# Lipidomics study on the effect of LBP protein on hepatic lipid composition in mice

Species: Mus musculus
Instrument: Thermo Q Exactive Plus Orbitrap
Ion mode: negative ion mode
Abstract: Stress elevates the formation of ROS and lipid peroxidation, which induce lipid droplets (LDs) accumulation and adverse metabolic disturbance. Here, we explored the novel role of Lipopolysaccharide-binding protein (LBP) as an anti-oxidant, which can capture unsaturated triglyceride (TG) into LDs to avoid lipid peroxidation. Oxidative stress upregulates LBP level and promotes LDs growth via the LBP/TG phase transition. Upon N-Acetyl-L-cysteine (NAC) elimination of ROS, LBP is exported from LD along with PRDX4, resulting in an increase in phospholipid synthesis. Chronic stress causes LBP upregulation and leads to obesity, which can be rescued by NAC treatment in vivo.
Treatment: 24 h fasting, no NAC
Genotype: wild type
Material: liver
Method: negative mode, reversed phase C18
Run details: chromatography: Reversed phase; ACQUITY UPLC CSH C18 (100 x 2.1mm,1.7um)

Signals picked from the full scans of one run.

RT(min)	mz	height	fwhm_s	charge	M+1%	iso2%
4.43	837.491	1.1e5	9	-	-	-
4.43	839.490	1.0e5	11	-	-	-
4.43	1527.104	9.0e4	13	1	113	-
4.43	706.185	7.7e4	8	-	-	-
4.43	545.350	7.7e4	31	-	-	-
4.43	529.184	7.4e4	12	-	-	-
4.43	460.857	7.0e4	22	-	-	-
4.43	323.259	6.8e4	13	-	-	-
4.43	481.332	6.7e4	9	-	-	-
4.43	989.529	6.6e4	7	-	-	-
4.43	277.144	5.5e4	47	-	-	-
4.43	421.226	5.5e4	26	-	-	-
4.45	379.179	6.6e5	17	1	20	-
4.45	1469.184	3.5e5	15	-	-	-
4.45	848.509	2.6e5	13	1	55	25
4.45	459.129	2.5e5	17	1	25	43
4.45	456.129	1.8e5	17	-	-	-
4.45	842.489	1.3e5	11	-	-	-
4.45	458.130	1.3e5	17	-	-	-
4.45	840.490	1.2e5	12	-	-	-
4.45	845.492	1.0e5	11	-	-	-
4.45	592.838	9.5e4	27	-	-	-
4.45	426.208	8.7e4	13	-	-	-
4.45	814.524	8.2e4	15	-	-	-
4.45	476.342	8.0e4	8	-	-	-
4.45	395.274	7.6e4	12	-	-	-
4.45	397.226	7.0e4	29	-	-	-
4.45	447.909	5.6e4	31	-	-	-
4.48	483.223	2.0e5	16	-	-	-
4.48	393.278	2.0e5	12	-	-	-
4.48	457.128	1.8e5	19	-	-	-
4.48	844.494	8.7e4	9	-	-	-
4.48	455.232	8.1e4	9	-	-	-
4.48	826.487	8.1e4	30	-	-	-
4.48	533.181	7.9e4	7	-	-	-
4.48	535.181	7.2e4	12	-	-	-
4.48	825.472	5.9e4	11	-	-	-
4.50	456.219	2.5e5	15	-	-	-
4.50	453.130	1.7e5	16	-	-	-
4.50	431.298	1.4e5	26	-	-	-
4.50	468.897	1.0e5	30	-	-	-
4.50	523.252	8.3e4	13	-	-	-
4.50	532.182	6.3e4	8	-	-	-
4.52	455.318	3.2e5	22	1	35	-
4.52	441.303	1.1e5	29	-	-	-
4.52	398.171	8.4e4	17	-	-	-
4.55	931.594	9.1e4	12	1	46	-
4.55	749.611	7.1e4	8	-	-	-
4.55	512.244	6.9e4	11	-	-	-
4.55	733.337	5.5e4	11	-	-	-
4.57	808.574	4.4e5	11	1	37	13
4.57	440.224	2.4e5	19	1	34	-
4.57	807.578	1.1e5	8	-	-	-
4.57	416.143	8.0e4	22	-	-	-
4.59	457.206	1.4e5	12	1	37	-
4.59	734.504	7.9e4	14	-	-	-
4.61	660.406	5.9e4	29	-	-	-
4.66	374.270	3.2e5	11	1	23	-
4.66	457.334	5.4e4	11	-	-	-
4.68	688.438	2.3e5	13	1	53	17
4.68	410.177	2.0e5	21	-	-	-
4.68	620.412	1.1e5	13	1	50	-
4.68	508.357	1.1e5	19	1	34	-
4.68	509.330	9.2e4	11	-	-	-
4.68	361.164	5.7e4	15	-	-	-
4.71	307.264	2.1e5	11	1	20	-
4.71	672.443	1.8e5	10	1	52	20
4.71	494.197	9.6e4	10	1	28	-
4.71	714.454	9.1e4	11	1	54	-
4.71	510.333	5.4e4	10	-	-	-
4.73	452.187	3.4e5	12	1	31	-
4.73	370.278	2.6e5	15	1	25	-
4.73	436.192	1.0e5	11	1	37	-
4.73	341.270	9.8e4	14	1	17	-
4.73	582.415	8.3e4	15	1	38	-
4.73	483.315	7.7e4	10	1	34	43
4.73	405.195	7.6e4	11	-	-	-
4.73	384.161	7.5e4	25	-	-	-
4.75	698.459	6.1e4	7	-	-	-
4.75	411.179	5.5e4	18	-	-	-
4.80	382.332	6.2e4	10	-	-	-
4.82	804.507	4.9e5	11	1	50	17
4.82	400.157	1.9e5	59	-	-	-
4.82	872.495	1.1e5	12	1	63	23
4.82	821.496	6.5e4	10	1	34	-
4.84	762.535	9.8e5	11	1	52	15
4.84	492.346	6.1e5	13	1	24	4
4.84	400.286	1.1e5	13	1	35	-
4.84	940.482	7.3e4	10	1	51	-
4.84	427.322	6.8e4	11	1	31	-
4.84	796.514	6.5e4	24	1	42	-
4.84	830.522	5.9e4	13	1	52	-
4.84	435.348	5.7e4	11	1	37	-
4.87	789.472	9.3e4	15	1	58	-
4.89	423.327	2.4e5	10	1	27	-
4.91	493.335	8.4e4	11	1	40	-
4.94	424.156	1.1e5	65	-	-	-
4.94	518.361	7.3e4	11	1	39	-
4.96	430.333	1.2e5	10	1	33	-
4.96	967.572	9.5e4	11	1	68	49
4.96	739.456	8.0e4	14	1	47	-
4.99	701.427	7.8e4	11	1	48	-
4.99	994.591	5.4e4	13	1	55	-
5.01	655.422	2.8e5	11	1	46	12
5.01	1091.578	2.1e5	11	1	73	33
5.03	839.487	3.6e5	13	1	52	18
5.06	494.362	3.5e5	13	1	26	6
5.08	369.174	9.5e5	10	1	24	3
5.08	579.361	7.8e5	9	1	30	35
5.08	606.381	4.3e5	14	1	33	10
5.08	543.384	3.8e5	9	1	30	-
5.08	657.377	3.6e5	10	1	37	8
5.08	414.172	2.4e5	10	1	27	-
5.08	277.123	1.1e5	13	-	-	-
5.08	650.423	8.9e4	9	1	41	-
5.08	1009.733	7.3e4	10	1	52	-
5.08	398.177	7.2e4	9	-	-	-
5.08	701.373	6.1e4	11	1	47	-
5.08	671.297	6.0e4	9	1	41	-
5.08	624.407	5.5e4	9	1	47	-
5.10	924.510	2.6e5	116	-	-	-
5.15	459.327	3.7e5	11	1	38	7
5.15	615.406	2.7e5	10	1	39	9
5.15	605.377	1.8e5	11	-	-	-
5.15	683.393	1.0e5	11	1	38	-
5.15	569.399	8.1e4	11	1	41	-
5.17	715.367	4.2e5	10	1	53	17
5.17	729.383	3.7e5	10	1	51	18
5.17	601.390	2.9e5	10	1	35	9
5.17	591.361	2.1e5	10	1	33	43
5.17	667.438	1.3e5	9	1	49	-
5.17	555.384	1.1e5	10	1	38	-
5.17	632.396	9.3e4	9	1	44	-
5.17	553.459	6.1e4	9	1	32	-
5.20	618.379	1.5e5	13	1	58	19
5.20	669.377	1.3e5	10	1	37	-
5.22	440.187	8.2e4	11	1	31	-
5.24	741.383	4.2e5	10	1	55	19
5.24	395.189	3.0e5	10	1	27	-
5.24	627.406	2.5e5	10	1	42	-
5.24	617.377	2.1e5	10	-	-	-
5.24	644.395	1.2e5	9	1	30	-
5.24	695.393	1.2e5	10	1	40	-
5.24	581.400	8.7e4	10	1	45	-
5.29	433.205	8.6e4	10	1	30	-
5.32	490.357	1.0e5	10	-	-	-
5.36	815.488	6.6e5	13	1	50	14
5.36	396.348	6.4e4	10	1	30	-
5.46	741.471	9.0e4	13	1	54	-
5.46	1126.374	8.1e4	44	-	-	-
5.48	923.507	5.3e5	109	-	-	-
5.48	882.551	2.3e5	25	1	54	-
5.48	827.488	1.3e5	10	1	62	21
5.48	356.163	7.0e4	13	-	-	-
5.50	588.171	5.2e5	6	1	43	-
5.50	459.221	2.7e5	9	1	40	-
5.50	578.142	2.4e5	6	1	36	41
5.50	504.218	1.0e5	9	-	-	-
5.50	359.296	6.2e4	7	-	-	-
5.50	767.398	5.9e4	8	1	55	-
5.55	489.253	6.9e5	10	1	36	13
5.55	624.425	3.1e5	10	1	31	7
5.55	479.224	2.4e5	10	1	29	40
5.55	750.535	1.1e5	8	1	57	-
5.55	650.441	7.3e4	10	1	57	-
5.55	427.322	6.7e4	10	1	29	-
5.55	216.627	6.0e4	10	-	-	-
5.55	359.153	5.6e4	10	-	-	-
5.55	1064.454	5.4e4	11	-	-	-
5.57	933.491	4.0e5	11	1	56	20
5.57	834.552	2.6e5	17	1	45	-
5.57	1001.478	1.6e5	11	1	64	16
5.57	717.382	1.2e5	8	1	40	26
5.57	216.376	1.0e5	10	2	18	-
5.57	1069.466	1.0e5	10	1	59	-
5.60	818.556	3.2e5	10	1	47	16
5.60	459.327	2.4e5	14	1	42	-
5.60	441.338	1.3e5	10	1	33	-
5.60	603.405	7.5e4	8	1	42	-
5.62	505.333	4.0e5	8	1	34	-
5.62	987.621	1.2e5	8	1	77	-
5.62	619.311	5.8e4	8	-	-	-
5.62	985.606	5.8e4	7	1	70	-
5.64	743.398	1.6e5	7	1	49	17
5.64	629.421	9.9e4	8	1	38	-
5.64	590.447	8.8e4	8	-	-	-
5.64	1122.379	7.6e4	56	-	-	-
5.64	619.393	7.1e4	10	1	63	-
5.64	697.408	5.8e4	6	-	-	-
5.66	1124.376	1.1e5	45	-	-	-
5.66	884.564	6.6e4	13	-	-	-
5.69	860.565	9.4e4	11	1	42	-
5.74	842.555	2.2e5	7	-	-	-
5.74	356.160	1.6e5	7	-	-	-
5.74	593.406	6.2e4	11	1	38	-
5.74	377.164	5.6e4	6	-	-	-
5.76	379.158	1.1e6	7	1	26	-
5.76	403.158	3.7e5	7	-	-	-
5.76	858.551	2.3e5	11	1	37	-
5.76	436.252	2.1e5	8	1	34	-
